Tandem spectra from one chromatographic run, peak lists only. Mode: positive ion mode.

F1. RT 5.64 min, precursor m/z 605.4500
125.001 8
146.987 8
184.894 7
186.078 7
273.188 7
292.292 7
325.210 100
326.215 32
332.712 8
603.380 7

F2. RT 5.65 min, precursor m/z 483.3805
99.038 4
165.094 7
196.144 5
259.241 6
321.276 12
341.199 4
344.259 5
372.247 5
430.335 4
483.379 100

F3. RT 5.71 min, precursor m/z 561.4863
109.100 16
121.101 22
123.114 16
209.152 15
279.229 15
293.250 25
405.371 24
419.388 15
543.477 15
561.486 100

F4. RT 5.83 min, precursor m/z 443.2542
137.096 12
149.098 20
149.130 14
165.090 100
166.095 14
177.091 18
179.106 21
189.127 12
191.105 15
205.121 15

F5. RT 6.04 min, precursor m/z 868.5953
184.076 18
264.270 21
282.279 51
300.292 32
485.363 26
508.476 15
526.482 100
527.483 34
544.490 81
545.503 32

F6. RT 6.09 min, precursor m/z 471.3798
99.025 7
109.099 11
110.023 8
143.109 9
147.117 7
155.007 8
162.136 7
187.038 8
414.294 8
471.381 100

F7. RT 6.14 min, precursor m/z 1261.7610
126.054 5
144.064 9
168.065 5
186.076 33
187.079 7
204.086 60
205.089 8
366.139 100
367.141 14
572.525 6

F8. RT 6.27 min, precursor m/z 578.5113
104.105 14
116.074 9
124.988 9
164.919 8
184.072 34
219.108 10
233.181 8
425.857 8
562.420 7
578.512 100

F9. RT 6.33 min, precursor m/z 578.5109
86.098 12
99.086 12
104.107 29
162.905 9
184.072 100
264.280 11
282.283 11
285.001 9
562.428 12
578.506 86

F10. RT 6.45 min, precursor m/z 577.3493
104.108 7
119.086 7
184.071 37
198.085 9
278.288 8
282.278 9
320.248 7
325.142 8
439.338 10
577.347 100

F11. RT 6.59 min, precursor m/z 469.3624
165.090 19
166.087 14
167.097 11
168.113 10
179.098 8
186.065 30
248.203 8
305.280 13
306.285 16
469.360 100

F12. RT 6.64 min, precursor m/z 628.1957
223.064 84
225.045 95
285.010 60
299.062 94
300.062 30
355.068 100
356.071 66
357.068 36
359.029 38
373.081 35

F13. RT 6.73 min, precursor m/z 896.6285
264.267 17
282.278 55
283.281 10
300.289 20
536.504 21
537.506 9
554.513 100
555.514 30
572.524 46
573.525 28

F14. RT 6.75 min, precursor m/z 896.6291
265.257 13
282.279 58
283.283 14
300.288 27
536.501 18
554.514 100
555.516 51
556.518 15
572.522 76
573.525 22

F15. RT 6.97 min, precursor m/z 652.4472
115.087 13
142.938 14
164.922 10
218.154 100
219.158 36
264.267 14
318.238 10
319.231 9
435.302 83
436.305 23

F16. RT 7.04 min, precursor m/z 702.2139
167.055 24
223.063 65
225.043 31
285.009 41
299.061 63
355.069 100
356.071 33
359.029 60
373.082 20
429.088 23

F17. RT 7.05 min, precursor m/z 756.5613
117.084 2
125.099 2
175.128 3
184.074 8
269.175 2
277.172 2
324.206 2
407.919 2
477.790 2
756.559 100

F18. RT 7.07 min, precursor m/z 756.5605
137.133 2
146.977 2
184.072 8
185.078 2
362.212 2
380.259 2
576.514 2
577.378 2
621.409 2
756.560 100

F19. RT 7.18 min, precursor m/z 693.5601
149.097 11
184.072 10
437.314 9
511.257 9
567.330 12
578.354 9
624.378 10
655.490 9
690.469 12
693.565 100

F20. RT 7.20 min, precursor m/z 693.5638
184.076 9
188.102 6
189.171 6
353.266 13
480.981 5
567.329 8
622.551 7
623.393 10
631.487 5
693.562 100

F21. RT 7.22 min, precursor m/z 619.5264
351.959 15
393.969 33
413.984 17
455.987 22
475.994 30
477.990 36
478.988 16
540.006 100
541.015 21
558.018 38

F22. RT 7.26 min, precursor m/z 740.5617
117.090 14
175.134 12
186.129 10
233.177 11
380.229 11
389.246 13
447.284 12
467.806 12
505.334 12
740.565 100

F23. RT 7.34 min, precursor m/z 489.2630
175.041 7
177.097 6
394.446 6
431.245 8
432.231 6
446.212 7
446.246 12
460.230 6
461.269 13
489.266 100

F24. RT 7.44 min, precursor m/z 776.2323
223.063 43
285.010 23
299.061 52
300.061 19
355.069 100
356.069 33
357.067 19
359.029 46
371.100 29
429.087 27

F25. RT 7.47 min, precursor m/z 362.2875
104.067 6
106.045 19
106.064 100
107.070 18
111.078 8
149.078 7
163.068 9
208.001 5
304.122 5

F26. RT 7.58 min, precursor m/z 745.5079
117.091 22
438.790 24
447.294 28
467.304 35
467.812 30
496.836 25
525.346 29
679.462 25
737.503 33
745.511 100

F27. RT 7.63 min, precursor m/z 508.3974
106.064 100
107.068 18
157.100 5
204.137 5
245.061 6
247.091 6
264.274 5
300.293 6
505.322 4

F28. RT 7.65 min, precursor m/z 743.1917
117.090 58
157.120 57
175.132 56
233.173 55
389.252 61
438.285 65
447.294 100
622.424 58
679.463 73
741.570 65

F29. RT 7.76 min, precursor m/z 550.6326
133.085 7
238.256 14
250.251 10
251.251 8
264.266 12
282.272 8
300.295 17
406.348 10
538.285 7
550.628 100

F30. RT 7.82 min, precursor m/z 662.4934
117.086 5
125.097 6
131.071 5
411.228 5
594.508 100
595.509 40
596.500 11
616.483 5
616.603 5
659.693 5

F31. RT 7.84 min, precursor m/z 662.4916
115.074 5
184.080 8
301.207 9
362.267 6
594.504 100
595.460 8
595.512 46
596.511 6
607.396 6
616.492 10

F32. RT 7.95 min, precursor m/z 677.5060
128.032 12
185.088 8
348.258 8
435.289 24
590.473 15
607.386 8
608.497 13
609.502 9
659.487 15
677.506 100

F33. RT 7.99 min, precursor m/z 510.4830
224.236 13
236.236 100
237.237 16
252.229 11
252.271 12
254.252 10
256.259 11
264.268 71
265.273 24
282.281 40

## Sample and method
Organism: Mus musculus
MS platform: impact
This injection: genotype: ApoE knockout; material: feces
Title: ApoE-Knockout Mice Hypoxia Antibiotics
MassIVE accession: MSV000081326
